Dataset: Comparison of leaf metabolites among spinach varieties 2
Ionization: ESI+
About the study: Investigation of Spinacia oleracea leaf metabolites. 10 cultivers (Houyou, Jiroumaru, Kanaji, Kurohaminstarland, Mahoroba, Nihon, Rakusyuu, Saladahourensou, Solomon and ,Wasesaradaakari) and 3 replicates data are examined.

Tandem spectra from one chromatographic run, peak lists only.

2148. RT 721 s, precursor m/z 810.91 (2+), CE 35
(665.81,8) / (680.10,56) / (680.87,8) / (723.03,8) / (736.56,100) / (737.42,12) / (788.08,19) / (1065.46,9) / (1164.57,17) / (1165.56,9)

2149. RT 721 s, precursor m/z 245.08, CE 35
(113.03,100)

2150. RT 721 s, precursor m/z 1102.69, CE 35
(485.38,18) / (486.34,23) / (608.42,12) / (647.24,29) / (648.27,33) / (665.33,86) / (666.38,100) / (1044.50,33) / (1083.74,11) / (1084.60,40)

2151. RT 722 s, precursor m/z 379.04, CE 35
(309.98,30) / (310.98,100)

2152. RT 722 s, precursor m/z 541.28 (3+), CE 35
(491.68,15) / (497.61,2) / (498.41,5) / (510.11,11) / (525.71,8) / (583.25,4) / (626.46,2) / (680.47,8) / (736.77,100) / (737.39,23)

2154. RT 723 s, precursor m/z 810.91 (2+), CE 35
(666.15,23) / (680.11,80) / (722.67,18) / (736.28,100) / (736.97,88) / (788.16,38) / (793.21,14) / (1164.56,30) / (1165.57,18) / (1221.59,13)

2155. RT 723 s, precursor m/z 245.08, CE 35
(113.01,100)

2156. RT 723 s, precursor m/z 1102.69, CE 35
(485.25,19) / (486.33,25) / (647.27,26) / (648.32,22) / (665.29,100) / (666.30,86) / (892.39,14) / (1044.40,18) / (1083.78,15) / (1084.61,50)

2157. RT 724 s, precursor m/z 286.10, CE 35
(124.10,100) / (174.95,56) / (241.20,24) / (250.20,24) / (254.13,26) / (268.20,57) / (269.32,38) / (271.08,26) / (277.11,25) / (277.76,30)

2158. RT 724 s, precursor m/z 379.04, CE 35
(309.98,34) / (310.98,100)

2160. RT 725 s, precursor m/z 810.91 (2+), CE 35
(666.12,21) / (679.84,33) / (680.52,45) / (722.57,15) / (736.46,100) / (737.10,62) / (787.90,17) / (788.60,14) / (1065.60,15) / (1164.48,27)

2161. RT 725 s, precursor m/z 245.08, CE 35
(113.02,100)

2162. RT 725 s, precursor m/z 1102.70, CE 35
(485.32,20) / (486.29,17) / (607.45,12) / (647.33,30) / (648.37,21) / (665.28,100) / (666.26,76) / (1044.43,26) / (1083.74,15) / (1084.59,43)

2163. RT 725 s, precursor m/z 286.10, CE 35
(112.25,24) / (124.13,21) / (197.33,43) / (240.70,47) / (242.02,43) / (248.22,33) / (267.54,30) / (268.15,100) / (269.14,74) / (277.36,80)

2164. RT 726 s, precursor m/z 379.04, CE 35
(310.15,39) / (311.01,100)

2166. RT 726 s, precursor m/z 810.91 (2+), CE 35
(666.02,12) / (680.09,45) / (722.38,8) / (736.60,100) / (737.52,9) / (788.05,13) / (1065.50,6) / (1164.60,19) / (1165.59,6) / (1221.54,8)

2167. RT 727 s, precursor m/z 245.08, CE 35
(113.01,100)

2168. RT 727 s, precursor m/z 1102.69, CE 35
(485.26,17) / (486.36,18) / (647.29,22) / (648.30,31) / (665.32,67) / (666.43,100) / (892.50,10) / (1044.50,14) / (1083.69,10) / (1084.69,37)

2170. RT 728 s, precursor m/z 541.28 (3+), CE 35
(491.48,11) / (492.25,3) / (497.31,3) / (498.27,4) / (509.38,3) / (510.04,6) / (526.08,6) / (680.44,5) / (736.74,100) / (737.53,12)

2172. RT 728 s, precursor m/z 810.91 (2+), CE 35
(666.08,11) / (680.11,48) / (722.96,10) / (736.61,100) / (737.47,10) / (787.89,13) / (788.54,12) / (793.69,8) / (1164.56,18) / (1165.54,10)

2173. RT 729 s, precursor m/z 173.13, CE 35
(59.09,14) / (98.99,19) / (130.19,100) / (131.10,16) / (132.00,77) / (143.07,31) / (145.13,43) / (153.16,14) / (155.05,88) / (163.80,30)

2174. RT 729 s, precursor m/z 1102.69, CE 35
(485.37,16) / (486.32,22) / (608.44,10) / (647.26,21) / (648.16,27) / (665.30,70) / (666.30,100) / (892.33,11) / (1044.51,26) / (1084.60,48)

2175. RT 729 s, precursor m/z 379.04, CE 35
(309.99,28) / (310.98,100)

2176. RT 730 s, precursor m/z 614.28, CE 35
(355.19,18) / (356.11,31) / (482.40,14) / (483.04,17) / (484.33,32) / (485.23,100) / (554.55,28) / (567.55,13) / (571.54,17) / (596.89,41)

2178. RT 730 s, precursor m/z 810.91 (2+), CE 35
(665.87,9) / (680.10,50) / (722.57,12) / (736.56,100) / (737.40,10) / (787.92,9) / (788.60,11) / (1164.64,18) / (1165.60,8) / (1221.62,8)

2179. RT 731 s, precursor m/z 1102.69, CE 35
(485.33,18) / (486.23,19) / (647.35,30) / (648.35,24) / (665.30,100) / (666.32,90) / (892.38,15) / (1043.44,13) / (1044.44,21) / (1084.63,42)

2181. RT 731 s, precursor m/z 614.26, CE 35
(356.16,22) / (369.31,21) / (450.96,23) / (485.16,85) / (566.73,19) / (567.39,28) / (570.25,33) / (591.16,24) / (596.67,100) / (605.05,21)

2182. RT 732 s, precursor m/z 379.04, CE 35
(309.99,30) / (310.97,100)

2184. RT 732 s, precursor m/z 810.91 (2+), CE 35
(666.07,20) / (680.11,72) / (722.61,16) / (736.35,100) / (737.10,85) / (788.02,28) / (793.34,11) / (1065.50,17) / (1164.54,26) / (1165.51,17)

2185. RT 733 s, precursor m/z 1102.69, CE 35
(485.32,18) / (486.30,16) / (608.46,8) / (647.31,19) / (648.42,25) / (665.28,54) / (666.35,100) / (971.51,10) / (1044.44,27) / (1084.70,53)

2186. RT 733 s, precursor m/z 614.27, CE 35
(396.23,43) / (398.17,57) / (479.52,35) / (530.97,76) / (555.30,32) / (558.86,59) / (567.34,39) / (591.55,34) / (596.96,100) / (605.41,66)

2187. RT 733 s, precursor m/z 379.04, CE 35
(309.98,34) / (310.96,100)

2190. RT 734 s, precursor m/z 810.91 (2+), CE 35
(666.12,11) / (680.04,46) / (722.41,8) / (736.59,100) / (737.43,13) / (787.94,15) / (788.58,12) / (793.22,10) / (1164.53,16) / (1165.56,10)

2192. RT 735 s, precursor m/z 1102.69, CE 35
(485.33,22) / (486.28,22) / (647.41,30) / (648.39,26) / (665.21,100) / (666.21,81) / (892.42,16) / (1044.56,24) / (1083.76,22) / (1084.61,43)

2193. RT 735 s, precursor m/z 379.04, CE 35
(310.02,31) / (310.98,100)

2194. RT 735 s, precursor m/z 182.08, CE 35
(136.11,24) / (165.04,100)

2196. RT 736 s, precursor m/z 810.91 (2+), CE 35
(666.06,13) / (680.10,47) / (722.61,13) / (736.58,100) / (737.42,13) / (787.88,8) / (788.64,8) / (1065.45,7) / (1164.53,15) / (1165.53,9)

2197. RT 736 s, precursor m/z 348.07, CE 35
(119.05,5) / (136.07,100) / (268.16,4) / (330.14,21)

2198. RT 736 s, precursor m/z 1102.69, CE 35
(485.32,23) / (486.29,20) / (647.33,29) / (648.37,31) / (665.31,99) / (666.33,100) / (893.47,18) / (1044.66,29) / (1084.03,26) / (1084.71,41)

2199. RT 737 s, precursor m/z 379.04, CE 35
(309.99,30) / (310.97,100)

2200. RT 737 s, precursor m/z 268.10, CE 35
(136.05,100)

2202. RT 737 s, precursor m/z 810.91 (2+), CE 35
(665.91,10) / (680.05,56) / (722.33,9) / (736.55,100) / (737.43,14) / (788.03,21) / (793.26,10) / (1065.48,9) / (1164.56,18) / (1165.50,11)

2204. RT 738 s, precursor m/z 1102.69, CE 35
(485.36,20) / (486.33,23) / (608.46,11) / (647.34,33) / (648.38,27) / (665.29,88) / (666.37,100) / (1044.43,31) / (1083.60,12) / (1084.65,49)

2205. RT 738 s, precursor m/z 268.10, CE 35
(136.02,100)

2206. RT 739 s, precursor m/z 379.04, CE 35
(310.13,41) / (311.03,100)

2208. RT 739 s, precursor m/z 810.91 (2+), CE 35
(666.11,12) / (679.87,34) / (680.49,23) / (722.56,12) / (736.58,100) / (737.50,9) / (787.87,9) / (788.53,7) / (1164.52,19) / (1165.54,10)

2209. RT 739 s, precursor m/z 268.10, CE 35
(136.07,100)

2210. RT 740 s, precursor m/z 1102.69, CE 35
(485.36,21) / (486.35,23) / (647.29,26) / (648.38,21) / (665.31,93) / (666.28,100) / (1043.89,13) / (1044.59,28) / (1083.95,18) / (1084.65,44)

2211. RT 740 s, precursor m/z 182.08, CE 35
(136.06,27) / (165.07,100)

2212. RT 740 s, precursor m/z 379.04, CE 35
(261.12,2) / (309.98,28) / (310.97,100)

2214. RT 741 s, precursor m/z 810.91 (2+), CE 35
(666.13,14) / (679.86,31) / (680.48,24) / (736.57,100) / (737.50,11) / (787.90,9) / (788.64,10) / (793.64,10) / (1164.61,19) / (1165.56,9)

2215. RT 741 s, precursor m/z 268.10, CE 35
(136.08,100)

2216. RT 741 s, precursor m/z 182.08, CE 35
(136.06,24) / (165.03,100)

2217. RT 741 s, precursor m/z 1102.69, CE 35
(485.24,13) / (486.34,21) / (647.41,24) / (648.41,21) / (665.30,71) / (666.30,100) / (892.52,16) / (971.30,11) / (1044.31,24) / (1084.64,50)

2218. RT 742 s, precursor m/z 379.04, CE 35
(310.12,40) / (311.06,100)

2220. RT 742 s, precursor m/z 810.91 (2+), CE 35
(666.10,25) / (679.85,45) / (680.45,49) / (722.64,25) / (736.35,100) / (737.03,80) / (788.21,32) / (793.38,16) / (1164.59,28) / (1165.59,14)

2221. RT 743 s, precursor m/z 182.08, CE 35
(136.10,26) / (165.01,100)

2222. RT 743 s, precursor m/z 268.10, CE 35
(136.06,100)

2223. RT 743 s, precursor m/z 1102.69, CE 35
(486.31,23) / (608.34,11) / (647.33,28) / (648.38,30) / (665.32,67) / (666.30,100) / (892.42,11) / (1044.60,17) / (1083.83,16) / (1084.66,33)

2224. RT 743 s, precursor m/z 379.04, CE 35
(310.03,33) / (311.03,100)

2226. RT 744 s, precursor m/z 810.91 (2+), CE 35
(666.07,19) / (679.86,43) / (680.52,43) / (722.70,25) / (736.33,100) / (737.05,84) / (787.99,17) / (788.70,13) / (1164.55,30) / (1165.53,15)

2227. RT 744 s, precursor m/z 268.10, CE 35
(136.02,100)

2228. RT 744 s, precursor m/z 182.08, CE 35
(136.09,27) / (165.03,100)

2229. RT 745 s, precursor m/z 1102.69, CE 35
(485.38,23) / (486.27,22) / (607.30,16) / (647.38,32) / (648.46,18) / (665.32,100) / (666.41,88) / (1043.40,11) / (1044.54,26) / (1084.57,46)

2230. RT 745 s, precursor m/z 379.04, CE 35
(309.99,30) / (311.00,100)

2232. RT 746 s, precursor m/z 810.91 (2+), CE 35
(666.06,21) / (680.10,85) / (722.58,20) / (736.35,100) / (737.00,65) / (788.13,26) / (793.21,16) / (1164.53,26) / (1165.61,14) / (1221.59,9)

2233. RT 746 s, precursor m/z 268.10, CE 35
(136.05,100)

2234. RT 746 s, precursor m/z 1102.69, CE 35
(485.32,24) / (486.36,20) / (608.26,14) / (647.30,27) / (648.36,23) / (665.28,100) / (666.35,97) / (893.49,14) / (1044.51,36) / (1084.68,56)

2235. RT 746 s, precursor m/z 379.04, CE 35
(310.01,31) / (311.01,100)

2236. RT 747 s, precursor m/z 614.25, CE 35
(229.46,13) / (400.27,17) / (452.52,26) / (537.71,21) / (539.38,15) / (566.91,21) / (591.29,26) / (596.52,100) / (597.45,13) / (602.68,28)

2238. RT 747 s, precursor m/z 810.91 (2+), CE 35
(666.07,22) / (680.06,81) / (680.91,14) / (722.35,12) / (723.05,18) / (736.35,84) / (736.98,100) / (788.16,33) / (1164.55,31) / (1165.56,14)

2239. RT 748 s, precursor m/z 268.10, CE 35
(136.05,100)

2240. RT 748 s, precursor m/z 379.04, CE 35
(310.13,38) / (311.02,100)

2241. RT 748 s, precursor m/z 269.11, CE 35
(136.03,75) / (137.04,100)

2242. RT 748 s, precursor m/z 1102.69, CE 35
(485.28,16) / (486.25,15) / (608.31,14) / (647.41,26) / (648.30,27) / (665.34,89) / (666.41,100) / (892.44,17) / (1044.40,40) / (1084.69,52)

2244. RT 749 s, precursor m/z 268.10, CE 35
(136.08,100)

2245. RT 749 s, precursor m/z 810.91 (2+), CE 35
(666.08,17) / (680.09,59) / (736.57,100) / (737.42,13) / (787.86,12) / (788.54,12) / (1065.50,8) / (1164.51,20) / (1165.53,11) / (1221.56,8)

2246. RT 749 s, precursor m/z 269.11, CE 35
(136.06,78) / (137.08,100)

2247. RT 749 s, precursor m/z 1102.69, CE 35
(485.37,18) / (486.27,19) / (647.29,33) / (648.34,29) / (665.31,88) / (666.35,100) / (892.48,18) / (1044.54,34) / (1083.79,13) / (1084.67,43)

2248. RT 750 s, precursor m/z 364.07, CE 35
(135.08,4) / (152.07,100)

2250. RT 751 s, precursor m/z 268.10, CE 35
(136.02,100)

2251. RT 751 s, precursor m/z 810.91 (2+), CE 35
(666.11,24) / (679.83,51) / (680.52,35) / (722.66,21) / (736.37,100) / (737.01,79) / (788.14,28) / (1164.55,29) / (1165.52,15) / (1221.63,14)

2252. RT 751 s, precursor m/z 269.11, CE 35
(136.08,77) / (137.10,100)

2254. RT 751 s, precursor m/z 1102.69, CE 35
(485.21,18) / (486.19,11) / (607.36,12) / (647.22,24) / (648.36,26) / (665.34,90) / (666.39,100) / (892.34,16) / (1044.53,36) / (1084.70,44)

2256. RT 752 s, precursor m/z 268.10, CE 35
(136.08,100)

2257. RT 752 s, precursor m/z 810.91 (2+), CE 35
(666.11,24) / (680.07,100) / (722.71,22) / (736.34,94) / (737.03,87) / (788.09,30) / (793.23,15) / (1065.53,13) / (1164.55,31) / (1165.55,14)

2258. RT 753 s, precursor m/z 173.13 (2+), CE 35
(59.02,15) / (100.19,10) / (117.00,16) / (127.07,49) / (130.19,24) / (131.08,20) / (132.09,100) / (143.04,23) / (145.01,23) / (155.06,70)

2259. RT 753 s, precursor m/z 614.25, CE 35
(399.46,54) / (400.32,29) / (451.31,33) / (452.40,36) / (483.83,34) / (548.39,29) / (567.02,80) / (581.58,30) / (596.69,56) / (604.83,100)

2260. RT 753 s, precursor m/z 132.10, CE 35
(86.15,100)

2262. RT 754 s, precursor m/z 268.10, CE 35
(136.08,100)

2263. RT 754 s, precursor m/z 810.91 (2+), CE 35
(666.20,14) / (680.06,50) / (722.69,13) / (736.56,100) / (737.43,10) / (788.17,20) / (793.27,9) / (1164.52,15) / (1165.53,8) / (1221.57,9)

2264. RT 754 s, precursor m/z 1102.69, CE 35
(339.32,9) / (485.33,13) / (486.31,20) / (608.28,11) / (647.26,24) / (648.20,28) / (665.45,91) / (666.32,100) / (1044.55,23) / (1084.70,40)

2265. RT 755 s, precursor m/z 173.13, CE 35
(117.19,27) / (127.20,31) / (129.13,14) / (130.27,69) / (131.03,28) / (131.98,100) / (145.29,24) / (152.36,17) / (155.01,57) / (156.12,24)

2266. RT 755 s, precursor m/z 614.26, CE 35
(357.07,47) / (400.15,67) / (485.23,67) / (537.94,87) / (549.19,59) / (581.40,79) / (591.24,53) / (596.47,100) / (597.19,77) / (605.24,75)

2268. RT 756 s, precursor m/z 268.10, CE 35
(136.05,100)

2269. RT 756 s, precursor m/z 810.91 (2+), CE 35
(666.04,11) / (679.84,29) / (680.56,22) / (722.65,12) / (736.61,100) / (788.19,15) / (793.62,7) / (1065.49,7) / (1164.62,17) / (1165.60,11)

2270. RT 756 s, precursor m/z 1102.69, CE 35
(485.29,19) / (486.24,27) / (607.44,10) / (647.42,31) / (648.44,26) / (665.32,88) / (666.39,100) / (892.61,12) / (1044.26,40) / (1084.53,58)

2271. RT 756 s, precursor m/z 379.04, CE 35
(309.99,32) / (311.05,100)

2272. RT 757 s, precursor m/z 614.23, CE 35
(229.32,27) / (399.32,37) / (449.31,43) / (452.64,54) / (537.36,43) / (549.43,36) / (580.98,30) / (587.30,42) / (593.14,40) / (596.42,100)

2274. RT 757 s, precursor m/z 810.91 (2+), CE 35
(666.03,15) / (679.89,33) / (680.51,48) / (722.68,19) / (736.38,100) / (737.02,94) / (788.15,36) / (1164.55,25) / (1165.65,15) / (1221.55,14)

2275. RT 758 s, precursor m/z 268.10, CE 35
(136.07,100)

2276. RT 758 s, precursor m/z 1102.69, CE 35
(485.35,20) / (486.33,21) / (607.36,11) / (647.40,25) / (648.34,33) / (665.24,83) / (666.37,100) / (892.55,15) / (1044.31,28) / (1084.53,46)

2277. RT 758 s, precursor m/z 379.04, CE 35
(309.98,29) / (310.97,100)

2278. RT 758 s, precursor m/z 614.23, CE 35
(246.20,31) / (399.35,100) / (451.29,45) / (452.32,55) / (481.75,62) / (550.26,38) / (567.47,74) / (591.14,57) / (596.53,32) / (605.64,34)

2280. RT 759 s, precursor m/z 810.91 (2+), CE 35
(666.07,10) / (680.07,41) / (680.97,6) / (722.65,13) / (736.56,100) / (737.43,13) / (788.04,17) / (793.66,7) / (1164.56,15) / (1165.62,10)

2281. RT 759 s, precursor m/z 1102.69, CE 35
(485.27,19) / (486.32,15) / (608.23,12) / (647.39,22) / (648.34,25) / (665.31,83) / (666.39,100) / (892.55,11) / (1044.48,33) / (1084.73,38)

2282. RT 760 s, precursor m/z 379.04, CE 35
(310.00,29) / (311.01,100)

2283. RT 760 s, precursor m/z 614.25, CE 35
(229.21,47) / (399.29,71) / (451.33,53) / (452.23,33) / (482.19,39) / (520.99,44) / (552.37,75) / (558.77,100) / (596.26,81) / (596.97,56)

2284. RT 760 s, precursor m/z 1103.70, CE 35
(486.44,18) / (608.96,15) / (648.38,21) / (649.32,28) / (665.30,24) / (666.32,87) / (667.33,100) / (893.37,16) / (1045.53,38) / (1085.61,67)

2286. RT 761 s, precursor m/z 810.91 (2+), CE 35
(666.08,18) / (680.08,83) / (722.71,19) / (736.38,100) / (737.00,65) / (787.90,17) / (788.60,17) / (793.25,16) / (1164.51,24) / (1165.50,15)

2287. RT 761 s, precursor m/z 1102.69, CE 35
(485.40,21) / (486.32,12) / (647.38,29) / (648.43,27) / (665.28,100) / (666.33,91) / (892.29,12) / (1044.45,17) / (1083.58,17) / (1084.69,42)

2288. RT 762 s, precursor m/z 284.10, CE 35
(152.03,100)

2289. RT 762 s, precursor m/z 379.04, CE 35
(310.00,30) / (311.01,100)

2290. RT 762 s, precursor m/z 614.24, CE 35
(370.52,45) / (450.31,55) / (451.40,85) / (452.39,59) / (539.56,100) / (569.52,65) / (591.06,70) / (596.11,83) / (596.76,95) / (597.59,47)

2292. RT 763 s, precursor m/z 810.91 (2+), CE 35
(666.06,22) / (679.79,53) / (680.46,42) / (722.71,27) / (736.39,100) / (737.01,83) / (788.12,29) / (793.61,16) / (1164.54,31) / (1221.66,16)

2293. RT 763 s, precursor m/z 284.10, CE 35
(152.02,100)

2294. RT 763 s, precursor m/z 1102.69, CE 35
(485.29,13) / (486.27,30) / (608.24,16) / (647.42,27) / (648.43,30) / (665.34,92) / (666.31,100) / (892.49,18) / (1044.58,25) / (1084.72,54)

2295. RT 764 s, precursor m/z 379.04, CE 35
(310.10,33) / (311.04,100)
